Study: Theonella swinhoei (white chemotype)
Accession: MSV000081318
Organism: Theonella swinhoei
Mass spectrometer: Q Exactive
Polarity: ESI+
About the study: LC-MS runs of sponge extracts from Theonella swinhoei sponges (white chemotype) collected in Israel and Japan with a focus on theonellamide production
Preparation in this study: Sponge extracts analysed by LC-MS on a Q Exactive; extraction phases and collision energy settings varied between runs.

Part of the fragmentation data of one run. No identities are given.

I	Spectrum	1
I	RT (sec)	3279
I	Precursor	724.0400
162.1123 : 14
175.1325 : 2
184.0733 : 100
185.0767 : 20
186.0775 : 6
227.2003 : 11
228.2036 : 6
266.2839 : 2
278.2838 : 10
283.2627 : 11
284.2661 : 8
336.3255 : 3
380.3152 : 2
422.3619 : 4
546.5231 : 4
663.6398 : 4
707.6287 : 28

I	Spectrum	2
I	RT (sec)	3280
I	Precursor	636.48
133.0860 : 11
137.1066 : 4
149.0233 : 18
157.1223 : 44
158.1253 : 5
159.1378 : 9
171.1020 : 5
173.1177 : 7
175.1328 : 100
176.1363 : 12
184.0733 : 9
215.1634 : 4
227.2001 : 3
231.1584 : 4
233.1745 : 48
234.1776 : 6
251.1852 : 5
283.2627 : 83
284.2661 : 18
291.2144 : 10
307.2627 : 4
309.2275 : 7
349.2572 : 4
367.2689 : 8
425.3095 : 4
447.2913 : 4
478.3282 : 5
621.4160 : 3

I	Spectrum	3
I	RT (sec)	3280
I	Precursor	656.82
149.0230 : 10
149.1325 : 5
157.1224 : 48
159.1373 : 10
175.1328 : 100
176.1355 : 6
184.0730 : 47
227.2004 : 64
233.1745 : 40
278.2833 : 15
290.2837 : 11
291.2164 : 10
307.2614 : 14
356.0672 : 4
367.2663 : 10
415.2374 : 5
418.2614 : 5
425.3105 : 4
432.3676 : 43
433.3690 : 13
446.3841 : 44
447.3870 : 16
471.3019 : 54
472.3047 : 11
478.3286 : 14
492.3436 : 5
527.3634 : 30
528.3670 : 5

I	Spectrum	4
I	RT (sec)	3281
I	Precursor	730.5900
184.0732 : 100
227.2003 : 21
228.2036 : 4
309.2783 : 19
310.2816 : 5

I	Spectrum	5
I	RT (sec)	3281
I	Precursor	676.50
149.1323 : 7
157.1223 : 32
159.1380 : 8
163.1482 : 6
173.1323 : 76
175.1328 : 86
176.1362 : 8
177.1637 : 90
184.0733 : 7
185.1319 : 7
189.1637 : 36
227.2004 : 6
233.1745 : 40
255.2096 : 6
259.2417 : 100
278.2837 : 20
291.2140 : 6
292.2994 : 20
307.2621 : 7
309.2273 : 6
357.2420 : 89
361.2730 : 27
367.2680 : 6
535.4713 : 32
536.4748 : 15
537.4870 : 60
605.3742 : 12
643.4745 : 6

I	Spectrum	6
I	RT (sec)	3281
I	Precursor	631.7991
133.0860 : 8
149.0233 : 17
157.1223 : 41
159.1379 : 9
173.1173 : 7
175.1329 : 100
176.1361 : 10
203.0925 : 5
227.2002 : 20
228.2040 : 12
233.1744 : 45
234.1774 : 6
251.1854 : 5
255.2320 : 5
283.2630 : 12
291.2156 : 8
307.2625 : 6
367.2689 : 6
389.2520 : 5
393.2421 : 10
447.2966 : 7
449.3038 : 19
450.3090 : 12
478.3304 : 5
505.3342 : 7
518.3403 : 6
563.3757 : 7
621.4170 : 7

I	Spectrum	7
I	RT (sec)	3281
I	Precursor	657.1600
149.0233 : 5
157.1223 : 40
159.1379 : 10
173.1173 : 5
175.1328 : 100
176.1361 : 10
184.0732 : 8
227.2003 : 45
228.2037 : 8
233.1743 : 46
234.1773 : 7
251.1847 : 7
278.2842 : 9
290.2838 : 6
291.2165 : 10
292.3002 : 5
307.2622 : 8
309.2264 : 7
367.2699 : 7
389.2490 : 5
432.3682 : 33
433.3716 : 12
446.3839 : 36
447.2954 : 6
447.3876 : 11
505.3308 : 8
563.3771 : 6
621.4167 : 6

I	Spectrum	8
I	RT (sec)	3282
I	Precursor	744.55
184.0733 : 100
185.0768 : 4
227.2003 : 22
309.2784 : 23

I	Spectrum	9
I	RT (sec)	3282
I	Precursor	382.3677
55.0550 : 12
57.0707 : 30
59.0500 : 11
67.0549 : 10
69.0706 : 100
70.0740 : 5
71.0863 : 23
81.0704 : 20
83.0861 : 34
85.1018 : 15
87.0445 : 10
93.0702 : 9
95.0861 : 23
97.0653 : 28
97.1017 : 30
100.0761 : 5
102.1281 : 7
107.0855 : 9
109.0652 : 20
109.1015 : 16
111.1170 : 37
114.0914 : 5
121.1014 : 11
123.1169 : 7
133.1012 : 6
135.1169 : 8
149.1323 : 5
161.1321 : 5

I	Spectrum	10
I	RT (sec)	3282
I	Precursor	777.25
167.0554 : 11
175.1328 : 6
184.0733 : 14
223.0633 : 18
224.0637 : 6
225.0424 : 24
226.0427 : 8
227.2000 : 5
239.0948 : 5
268.9769 : 15
269.9777 : 7
281.0500 : 8
285.0090 : 100
286.0095 : 50
287.0066 : 37
288.0063 : 8
299.0612 : 77
300.0618 : 40
301.0588 : 31
342.0162 : 6
355.0695 : 77
356.0700 : 64
357.0675 : 48
358.0681 : 14
359.0276 : 70
360.0282 : 52
361.0258 : 43
362.0258 : 12

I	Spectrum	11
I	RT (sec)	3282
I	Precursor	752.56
157.1221 : 4
175.1327 : 10
184.0732 : 100
185.0766 : 23
186.0776 : 12
227.2004 : 4
233.1739 : 5
478.3284 : 2
563.5057 : 3
565.5186 : 13

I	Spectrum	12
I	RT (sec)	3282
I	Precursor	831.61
175.1328 : 100
176.1359 : 11
184.0732 : 98
223.0630 : 18
225.0428 : 35
227.2008 : 20
233.1744 : 61
239.0949 : 14
241.2160 : 19
285.0089 : 60
291.2152 : 12
299.0612 : 72
300.0612 : 12
307.2629 : 44
309.2776 : 21
313.2724 : 13
355.0694 : 66
359.0273 : 50
413.2657 : 10
418.2646 : 20
419.2564 : 12
471.3014 : 14
478.3274 : 22
537.4865 : 11
551.5027 : 14
577.5184 : 14
737.5000 : 10
795.5438 : 10

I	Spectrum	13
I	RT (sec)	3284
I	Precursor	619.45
133.0858 : 11
135.1169 : 4
149.0231 : 6
149.1324 : 5
157.1221 : 45
158.1256 : 5
159.1377 : 6
173.1173 : 6
175.1328 : 100
176.1361 : 11
184.0732 : 7
227.2001 : 18
233.1743 : 43
234.1775 : 5
251.1850 : 6
269.2474 : 9
283.2627 : 30
284.2652 : 6
291.2159 : 10
307.2628 : 4
309.2264 : 6
367.2690 : 6
389.2516 : 5
447.2917 : 6
478.3276 : 10
505.3323 : 5
563.3757 : 6
574.5536 : 4

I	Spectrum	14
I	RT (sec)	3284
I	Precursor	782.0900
175.1329 : 28
176.1364 : 3
184.0732 : 100
185.0771 : 6
225.0423 : 3
227.2002 : 5
233.1745 : 14
246.0876 : 3
255.2318 : 3
287.0061 : 4
299.0610 : 5
301.0587 : 5
307.2625 : 8
355.0703 : 3
357.0676 : 4
358.0684 : 3
361.0260 : 3
362.0251 : 3
363.0236 : 3
418.2637 : 5
478.3275 : 5
505.3336 : 3
509.4586 : 5
523.4731 : 3
537.4865 : 4
621.4167 : 3
679.4595 : 3
737.5020 : 3

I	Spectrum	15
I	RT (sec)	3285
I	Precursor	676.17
149.1328 : 3
151.1483 : 3
157.1222 : 25
159.1376 : 5
173.1322 : 47
175.1328 : 60
176.1362 : 6
177.1637 : 53
184.0733 : 4
185.1326 : 4
189.1635 : 20
227.2005 : 10
228.2038 : 3
233.1745 : 29
255.2099 : 3
259.2419 : 68
278.2841 : 23
279.2874 : 3
292.2992 : 32
293.3033 : 3
299.2583 : 4
357.2416 : 52
361.2736 : 15
535.4709 : 29
536.4742 : 13
537.4871 : 100
605.3738 : 8
643.4713 : 6

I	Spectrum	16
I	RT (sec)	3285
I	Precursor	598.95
133.0858 : 2
144.8958 : 2
157.1216 : 2
172.8224 : 3
175.1329 : 12
184.0737 : 27
227.2013 : 5
233.1739 : 4
299.0608 : 3
300.0627 : 3
301.0598 : 3
311.0679 : 3
336.2016 : 3
401.2173 : 3
415.2393 : 16
434.8152 : 3
471.3016 : 100
471.3650 : 6
472.3035 : 16
527.3658 : 57
528.3695 : 10
596.8613 : 3

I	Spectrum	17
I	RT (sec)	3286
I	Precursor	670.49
149.0448 : 10
157.1223 : 30
167.0556 : 9
175.1328 : 77
176.1364 : 8
184.0732 : 8
223.0633 : 22
225.0422 : 17
227.2003 : 77
233.1746 : 39
234.1785 : 6
239.0946 : 9
285.0091 : 15
290.2838 : 17
291.2159 : 7
299.0614 : 19
300.0626 : 7
307.2630 : 8
309.2777 : 7
355.0692 : 18
356.0714 : 7
359.0273 : 12
360.0274 : 8
432.3679 : 100
433.3716 : 30
444.3680 : 14
471.3017 : 6
668.5811 : 6

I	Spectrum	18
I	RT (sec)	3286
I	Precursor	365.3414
55.0551 : 26
57.0707 : 54
59.0499 : 14
67.0549 : 32
69.0706 : 100
71.0863 : 46
81.0705 : 65
83.0861 : 80
85.1018 : 28
91.0547 : 15
93.0704 : 25
95.0860 : 72
97.0652 : 13
97.1016 : 88
105.0702 : 21
107.0859 : 27
109.1015 : 44
111.1171 : 42
119.0857 : 30
121.1013 : 37
123.1170 : 28
133.1013 : 40
135.1168 : 26
147.1167 : 34
149.1323 : 16
161.1324 : 30
175.1479 : 20
329.3198 : 15

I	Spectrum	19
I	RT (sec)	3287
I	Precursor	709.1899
157.1222 : 11
162.1123 : 36
175.1329 : 29
184.0732 : 23
227.2001 : 10
233.1744 : 14
236.1490 : 20
266.2838 : 8
276.2680 : 13
278.2838 : 100
279.2872 : 20
292.2994 : 7
336.3257 : 14
352.3206 : 11
380.3150 : 9
422.3623 : 8
442.3521 : 8
454.3524 : 7
460.3630 : 17
472.3624 : 16
474.3778 : 13
486.3785 : 13
604.5656 : 13
647.6435 : 7
689.6193 : 10
690.6218 : 7
691.6334 : 21
692.6364 : 11

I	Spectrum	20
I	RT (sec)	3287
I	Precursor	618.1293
130.1590 : 2
133.0859 : 9
135.1166 : 4
137.1068 : 5
157.1222 : 39
158.1262 : 6
159.1379 : 9
173.1173 : 5
175.1328 : 100
176.1361 : 12
215.1645 : 3
227.2001 : 13
233.1742 : 39
234.1782 : 7
251.1845 : 6
269.2471 : 8
282.2782 : 3
283.2630 : 15
284.2680 : 3
291.2160 : 8
309.2272 : 6
367.2686 : 7
447.2923 : 3
478.3285 : 6
505.3352 : 5
563.3724 : 5
572.5407 : 2
574.5530 : 6

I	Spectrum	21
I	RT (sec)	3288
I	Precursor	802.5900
167.0341 : 7
175.1329 : 77
176.1362 : 11
184.0732 : 100
223.0635 : 31
224.0645 : 7
225.0425 : 36
226.0430 : 7
227.2002 : 30
233.1745 : 33
239.0945 : 10
255.2315 : 51
256.2349 : 28
285.0088 : 15
299.0612 : 36
300.0624 : 8
301.1407 : 14
307.2625 : 52
308.2662 : 18
309.2764 : 9
355.0692 : 19
359.0285 : 20
413.2657 : 56
414.2693 : 11
478.3286 : 13
549.4875 : 15
800.5870 : 9
802.5931 : 7

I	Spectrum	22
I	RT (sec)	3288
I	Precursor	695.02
144.1015 : 10
157.1222 : 42
159.1378 : 10
162.1123 : 49
175.1328 : 100
176.1365 : 11
184.0732 : 19
233.1744 : 46
236.1488 : 13
264.2682 : 99
265.2716 : 19
278.2837 : 62
279.2872 : 14
291.2163 : 10
292.2990 : 26
322.3105 : 16
366.3005 : 11
458.3455 : 12
460.3634 : 16
472.3622 : 15
516.5135 : 11
551.5023 : 12
552.5062 : 11
590.5507 : 23
591.5545 : 10
633.6285 : 14
677.6179 : 38
678.6212 : 18

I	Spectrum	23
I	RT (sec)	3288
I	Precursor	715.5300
157.1221 : 40
159.1376 : 9
168.0780 : 8
175.1328 : 100
176.1362 : 11
184.0733 : 21
227.2003 : 59
233.1745 : 51
234.1784 : 6
236.1490 : 35
237.1521 : 11
291.2156 : 11
307.2635 : 9
367.2675 : 8
447.2929 : 6
456.3679 : 23
457.3711 : 29
458.3750 : 8
474.3782 : 53
475.3814 : 69
476.3845 : 20
505.3342 : 8
563.3764 : 7
575.5023 : 15
621.4143 : 8
679.4597 : 6
712.6044 : 10
713.6128 : 69

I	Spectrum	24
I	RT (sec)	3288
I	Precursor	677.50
149.1324 : 4
151.1481 : 5
157.1220 : 10
163.1484 : 5
173.1324 : 44
174.1354 : 6
175.1329 : 30
177.1637 : 42
184.0738 : 6
189.1637 : 17
233.1743 : 11
255.2101 : 4
259.2416 : 58
260.2452 : 10
268.2632 : 4
278.2840 : 13
282.2794 : 6
292.2995 : 18
299.2582 : 4
357.2416 : 49
358.2449 : 8
361.2729 : 12
511.2624 : 5
535.4706 : 13
536.4720 : 7
537.4871 : 100
538.4908 : 36
567.3241 : 11

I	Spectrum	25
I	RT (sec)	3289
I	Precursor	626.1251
133.0860 : 7
149.0234 : 26
157.1222 : 32
159.1377 : 9
175.1328 : 69
176.1366 : 4
223.0632 : 8
225.0425 : 7
227.2002 : 100
233.1743 : 36
285.0083 : 11
285.2789 : 24
291.2171 : 7
299.0609 : 11
309.2256 : 6
355.0705 : 14
356.0690 : 8
359.0271 : 4
439.2030 : 7
495.2652 : 21
496.2691 : 11
499.3321 : 4
505.3336 : 4
513.3491 : 7
514.3495 : 3
555.3935 : 14
569.4087 : 10
570.4108 : 7

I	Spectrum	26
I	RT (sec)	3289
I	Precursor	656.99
149.0231 : 5
157.1222 : 42
159.1377 : 9
173.1176 : 6
175.1328 : 100
176.1364 : 12
184.0735 : 5
227.2004 : 36
233.1745 : 46
234.1775 : 6
251.1853 : 6
278.2838 : 9
285.2773 : 5
290.2844 : 6
291.2167 : 11
292.3002 : 6
299.2939 : 8
307.2623 : 12
309.2255 : 6
358.3095 : 4
367.2679 : 7
432.3684 : 18
433.3693 : 5
446.3825 : 18
447.2898 : 5
471.3014 : 5
505.3319 : 5
563.3749 : 5

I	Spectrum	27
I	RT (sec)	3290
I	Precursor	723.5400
157.1225 : 2
162.1123 : 25
175.1328 : 6
184.0733 : 100
185.0769 : 18
186.0775 : 4
227.2004 : 7
228.2042 : 3
233.1741 : 3
266.2839 : 5
278.2838 : 22
283.2625 : 7
284.2672 : 4
336.3249 : 5
352.3207 : 4
380.3154 : 5
422.3624 : 8
439.3863 : 3
474.3807 : 3
534.5237 : 2
546.5242 : 7
550.5614 : 2
620.5603 : 3
663.6389 : 7
681.6435 : 2
707.6290 : 50

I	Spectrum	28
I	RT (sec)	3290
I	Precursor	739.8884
157.1223 : 25
159.1380 : 7
162.1124 : 8
167.0555 : 7
175.1329 : 72
176.1362 : 6
184.0733 : 100
185.0769 : 19
186.0775 : 14
223.0631 : 10
225.0428 : 10
233.1743 : 37
239.0949 : 10
291.2161 : 8
299.0612 : 30
307.2626 : 13
313.2731 : 12
344.9758 : 7
359.0279 : 12
551.5029 : 30
552.5062 : 13
565.5161 : 8
566.5204 : 10
621.4175 : 6
721.6441 : 10
722.6472 : 6
737.4995 : 11
737.6462 : 7

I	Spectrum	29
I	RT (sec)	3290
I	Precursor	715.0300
157.1222 : 28
159.1378 : 6
168.0781 : 6
175.1329 : 69
176.1361 : 6
184.0733 : 14
223.0629 : 4
225.0422 : 5
227.2005 : 28
233.1745 : 33
234.1773 : 5
236.1489 : 45
237.1523 : 5
251.1846 : 4
278.2834 : 5
291.2166 : 7
307.2628 : 7
309.2252 : 4
367.2677 : 4
425.3120 : 4
456.3676 : 39
457.3719 : 19
458.3727 : 5
474.3785 : 100
475.3819 : 43
476.3828 : 10
575.5009 : 8
712.6078 : 57

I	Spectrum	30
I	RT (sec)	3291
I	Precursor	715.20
157.1222 : 28
159.1379 : 7
168.0782 : 5
175.1329 : 70
176.1365 : 7
184.0731 : 13
227.2003 : 43
228.2036 : 5
233.1745 : 35
234.1776 : 7
236.1490 : 48
237.1517 : 8
291.2161 : 8
307.2635 : 7
309.2274 : 6
367.2679 : 6
456.3676 : 42
457.3711 : 24
458.3726 : 7
474.3785 : 100
475.3816 : 55
476.3850 : 13
505.3356 : 5
563.3746 : 5
575.5025 : 8
621.4174 : 7
712.6083 : 48
713.6134 : 61

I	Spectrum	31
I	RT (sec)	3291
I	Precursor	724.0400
157.1224 : 4
162.1124 : 53
175.1329 : 9
184.0733 : 87
185.0767 : 18
186.0780 : 5
227.2003 : 5
233.1746 : 5
236.1487 : 3
266.2840 : 8
278.2840 : 46
283.2631 : 4
284.2656 : 4
319.2998 : 4
336.3251 : 12
352.3206 : 7
380.3156 : 8
422.3626 : 13
439.3869 : 6
474.3781 : 4
534.5218 : 4
546.5223 : 13
604.5655 : 3
620.5594 : 4
663.6383 : 16
681.6514 : 4
707.6290 : 100
708.6304 : 9

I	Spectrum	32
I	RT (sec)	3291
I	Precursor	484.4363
57.0343 : 18
57.0707 : 27
59.0499 : 100
67.0550 : 21
69.0706 : 18
71.0863 : 25
81.0705 : 40
83.0861 : 19
85.1017 : 16
87.0446 : 19
89.0603 : 12
91.0546 : 11
93.0704 : 14
95.0860 : 35
97.1016 : 17
99.0809 : 9
107.0859 : 11
109.1016 : 21
117.0912 : 14
119.0857 : 16
121.1014 : 29
123.1170 : 12
133.1013 : 25
135.1169 : 16
147.1167 : 14
161.1324 : 16
175.1483 : 10
357.3514 : 11

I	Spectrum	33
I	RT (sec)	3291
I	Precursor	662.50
149.1324 : 7
157.1221 : 20
173.1322 : 38
175.1328 : 57
177.1636 : 12
184.0733 : 6
185.1324 : 6
189.1636 : 6
191.1794 : 6
227.2002 : 10
233.1743 : 26
257.2254 : 7
259.2416 : 39
260.2451 : 9
265.1945 : 11
292.2994 : 11
307.2628 : 6
309.2776 : 9
357.2417 : 100
358.2450 : 32
361.2734 : 10
363.2882 : 6
447.2924 : 6
495.2636 : 7
505.3356 : 6
549.3110 : 6
605.3735 : 7
621.4182 : 6

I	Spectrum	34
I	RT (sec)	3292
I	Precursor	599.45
133.0859 : 2
157.1222 : 13
159.1378 : 3
175.1328 : 28
176.1363 : 3
184.0732 : 2
227.2003 : 2
233.1745 : 12
291.2184 : 3
311.2923 : 3
401.2247 : 4
415.2391 : 14
416.2418 : 3
471.3018 : 100
472.3052 : 28
478.3277 : 3
485.3189 : 2
527.3643 : 48
528.3680 : 15
583.4277 : 3

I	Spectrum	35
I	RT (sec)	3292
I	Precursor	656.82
149.0231 : 8
157.1223 : 41
158.1257 : 5
159.1382 : 10
173.1170 : 6
175.1328 : 100
176.1364 : 11
184.0734 : 7
227.2003 : 44
228.2030 : 5
233.1746 : 48
234.1779 : 5
251.1848 : 6
278.2830 : 10
285.2776 : 7
290.2831 : 8
291.2162 : 9
299.2932 : 7
307.2632 : 8
309.2269 : 8
367.2678 : 7
425.3083 : 5
432.3683 : 23
433.3728 : 6
446.3826 : 17
505.3349 : 6
563.3737 : 5
621.4138 : 5

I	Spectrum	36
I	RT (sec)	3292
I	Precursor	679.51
149.1324 : 6
151.1482 : 7
157.1224 : 11
173.1324 : 57
174.1360 : 8
175.1328 : 30
177.1637 : 41
178.1666 : 7
184.0730 : 12
189.1639 : 18
233.1745 : 14
255.2099 : 5
259.2417 : 57
260.2448 : 15
278.2835 : 7
282.2785 : 5
292.2998 : 8
357.2418 : 54
358.2447 : 15
361.2749 : 12
417.2164 : 5
511.2616 : 9
536.4747 : 6
537.4876 : 100
538.4905 : 49
539.4923 : 10
567.3226 : 14
568.3271 : 6

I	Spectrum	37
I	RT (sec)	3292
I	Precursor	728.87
157.1223 : 14
162.1124 : 67
163.1159 : 14
175.1328 : 39
184.0732 : 48
223.0636 : 10
227.2003 : 100
228.2035 : 11
233.1745 : 19
266.2838 : 10
278.2838 : 40
279.2874 : 33
307.2629 : 7
309.2781 : 91
310.2814 : 17
336.3254 : 8
337.3285 : 10
380.3159 : 6
422.3621 : 7
423.3645 : 11
522.5226 : 9
547.5278 : 13
664.6422 : 16
665.6456 : 7
708.6324 : 98
709.6357 : 43
710.6385 : 10
726.6536 : 20

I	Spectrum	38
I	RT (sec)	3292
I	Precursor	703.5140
157.1223 : 16
159.1379 : 4
175.1329 : 45
176.1363 : 5
184.0733 : 31
227.2004 : 93
228.2038 : 17
233.1745 : 21
255.2315 : 20
278.2840 : 7
283.2628 : 100
284.2662 : 19
285.0092 : 6
290.2839 : 62
291.2872 : 13
292.2987 : 6
299.0610 : 8
304.2999 : 8
307.2628 : 5
355.0695 : 5
357.0692 : 5
359.0269 : 6
561.4869 : 7
563.5015 : 7
575.5019 : 5
621.4188 : 5
679.4622 : 4
701.5972 : 6

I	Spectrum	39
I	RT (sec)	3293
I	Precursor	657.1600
157.1222 : 42
158.1260 : 5
159.1377 : 10
173.1172 : 5
175.1328 : 100
176.1363 : 11
184.0728 : 5
227.2002 : 53
228.2036 : 9
233.1745 : 45
234.1778 : 5
251.1851 : 7
278.2837 : 13
290.2838 : 8
291.2160 : 11
292.2995 : 11
307.2618 : 11
309.2268 : 5
367.2693 : 6
389.2511 : 7
432.3683 : 23
433.3719 : 8
446.3835 : 13
447.2926 : 11
473.3170 : 5
505.3356 : 10
563.3743 : 9
621.4161 : 11

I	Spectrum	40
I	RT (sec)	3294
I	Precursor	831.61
175.1329 : 100
176.1364 : 12
184.0733 : 60
225.0425 : 27
227.2002 : 11
233.1745 : 54
239.0947 : 11
285.0093 : 24
291.2161 : 12
299.0613 : 40
307.2628 : 52
308.2657 : 9
309.2258 : 9
309.2778 : 10
354.3735 : 12
355.0693 : 28
359.0279 : 26
413.2660 : 8
418.2625 : 10
478.3301 : 15
537.4880 : 9
551.4988 : 14
552.5009 : 8
577.5187 : 13
682.4048 : 27
683.4077 : 13
737.4977 : 10
795.5354 : 9

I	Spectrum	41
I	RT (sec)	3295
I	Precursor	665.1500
149.0232 : 4
157.1222 : 27
159.1379 : 6
173.1324 : 12
175.1329 : 64
176.1368 : 8
184.0729 : 10
191.1791 : 3
225.0421 : 4
227.2001 : 9
233.1744 : 31
251.1848 : 5
257.2249 : 5
291.2155 : 4
307.2631 : 6
309.2289 : 6
349.2585 : 4
354.3725 : 100
355.3759 : 8
357.2413 : 8
358.2448 : 4
359.0280 : 12
363.2880 : 4
367.2679 : 5
401.2108 : 12
425.3100 : 4
495.2668 : 4
503.3150 : 6

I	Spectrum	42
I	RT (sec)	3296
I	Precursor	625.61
135.1168 : 3
139.1118 : 2
149.0235 : 4
149.1324 : 3
157.1221 : 10
159.1380 : 4
175.1329 : 19
184.0735 : 6
187.1692 : 2
201.1843 : 3
215.2009 : 2
233.1747 : 10
285.0093 : 3
285.2785 : 100
286.2818 : 22
287.2845 : 2
299.0604 : 3
303.2882 : 4
313.3092 : 11
314.3132 : 2
355.0707 : 5
495.2660 : 5

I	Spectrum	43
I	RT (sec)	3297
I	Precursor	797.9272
167.0338 : 27
175.1328 : 41
176.1361 : 4
184.0732 : 26
195.0030 : 5
222.0888 : 100
223.0636 : 5
223.0919 : 12
225.0426 : 8
227.2002 : 15
233.1743 : 20
246.0890 : 4
255.2314 : 26
256.2351 : 4
291.2163 : 6
299.0615 : 6
307.2629 : 24
308.2661 : 5
359.0274 : 4
478.3288 : 7
523.4730 : 8
524.4742 : 4
551.5013 : 6
578.4922 : 10
579.4920 : 4
621.4155 : 4
737.5035 : 4
795.5405 : 5

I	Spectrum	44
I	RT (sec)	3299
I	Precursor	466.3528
57.0707 : 75
59.0500 : 41
67.0550 : 53
69.0707 : 51
71.0863 : 68
74.0608 : 39
74.0971 : 52
76.0764 : 54
81.0705 : 100
83.0861 : 52
85.1018 : 44
89.0603 : 33
91.0543 : 23
93.0704 : 33
95.0861 : 94
97.1017 : 50
101.0602 : 25
107.0859 : 28
109.1016 : 64
111.1172 : 23
119.0858 : 32
121.1014 : 58
123.1171 : 30
133.1013 : 44
135.1169 : 35
147.1169 : 30
149.0234 : 39
161.1324 : 32

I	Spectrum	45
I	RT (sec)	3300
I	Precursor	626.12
135.1168 : 3
139.1117 : 2
149.0233 : 3
149.1323 : 3
157.1221 : 5
159.1378 : 3
163.1479 : 2
173.1536 : 2
175.1328 : 11
187.1689 : 3
201.1845 : 3
215.2002 : 3
227.2001 : 13
233.1746 : 5
247.2419 : 2
285.0096 : 2
285.2784 : 100
286.2817 : 23
287.2841 : 2
303.2892 : 4
313.3092 : 13
314.3129 : 3
355.0687 : 2

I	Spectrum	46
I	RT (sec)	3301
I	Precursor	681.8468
157.1222 : 27
173.1322 : 36
174.1356 : 7
175.1328 : 73
184.0734 : 14
233.1744 : 36
236.1489 : 30
260.2451 : 7
261.2572 : 10
291.2160 : 8
307.2631 : 8
354.3725 : 11
357.2415 : 17
358.2449 : 8
359.0282 : 9
363.2882 : 12
442.3523 : 37
444.3678 : 47
445.3712 : 13
446.3482 : 10
460.3628 : 100
474.3796 : 7
495.2640 : 7
505.3355 : 7
538.4906 : 11
539.4950 : 8
621.4150 : 7
679.4604 : 11

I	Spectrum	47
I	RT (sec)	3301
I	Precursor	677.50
149.1322 : 5
151.1481 : 5
157.1221 : 18
163.1478 : 7
173.1323 : 33
175.1328 : 42
177.1636 : 23
184.0733 : 53
189.1634 : 13
233.1743 : 19
255.2319 : 25
256.2343 : 5
259.2417 : 55
260.2457 : 8
268.2627 : 5
278.2839 : 14
282.2788 : 5
292.2988 : 17
293.3025 : 5
357.2416 : 42
358.2448 : 8
361.2740 : 9
511.2614 : 9
535.4697 : 5
537.4872 : 100
538.4911 : 33
567.3228 : 16
643.4713 : 5

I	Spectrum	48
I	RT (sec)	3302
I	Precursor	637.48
133.0860 : 7
135.1168 : 5
149.0232 : 18
157.1223 : 40
158.1257 : 6
159.1380 : 10
171.1012 : 8
173.1174 : 7
175.1328 : 100
176.1359 : 10
184.0733 : 8
215.1640 : 4
227.2003 : 15
233.1745 : 49
234.1785 : 5
251.1851 : 6
285.2780 : 14
291.2168 : 10
307.2639 : 8
309.2259 : 7
367.2682 : 5
389.2493 : 8
425.3096 : 5
447.2934 : 9
505.3335 : 10
509.2803 : 5
563.3770 : 8
621.4171 : 8

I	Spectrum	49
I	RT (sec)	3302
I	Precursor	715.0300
157.1223 : 6
162.1125 : 2
168.0782 : 3
175.1329 : 15
184.0729 : 3
227.2002 : 12
233.1748 : 6
236.1490 : 43
237.1526 : 8
412.3778 : 2
456.3680 : 45
457.3712 : 20
458.3735 : 4
474.3785 : 100
475.3817 : 49
476.3843 : 11
573.4889 : 2
712.6078 : 55

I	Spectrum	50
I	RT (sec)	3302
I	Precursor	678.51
149.1323 : 8
151.1483 : 9
157.1220 : 14
173.1324 : 61
175.1327 : 37
177.1636 : 27
184.0732 : 58
189.1636 : 10
233.1745 : 18
255.2096 : 6
255.2320 : 45
256.2348 : 10
259.2417 : 61
260.2453 : 13
261.2565 : 6
278.2842 : 12
292.2993 : 15
313.2739 : 6
357.2416 : 52
358.2460 : 10
361.2730 : 13
495.2628 : 6
511.2612 : 11
537.4877 : 100
538.4903 : 42
539.4918 : 10
567.3233 : 18
568.3267 : 5

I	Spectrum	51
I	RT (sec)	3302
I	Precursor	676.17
149.1323 : 2
151.1482 : 2
157.1221 : 22
159.1381 : 2
173.1178 : 3
173.1320 : 22
175.1328 : 50
176.1368 : 5
177.1635 : 12
184.0732 : 34
189.1636 : 6
227.2003 : 7
233.1746 : 20
234.1770 : 3
255.2318 : 68
256.2351 : 12
259.2415 : 36
278.2842 : 26
291.2157 : 6
292.2993 : 27
293.3034 : 5
306.3141 : 3
309.2272 : 3
357.2415 : 29
361.2718 : 5
535.4703 : 7
537.4874 : 100
621.4175 : 4
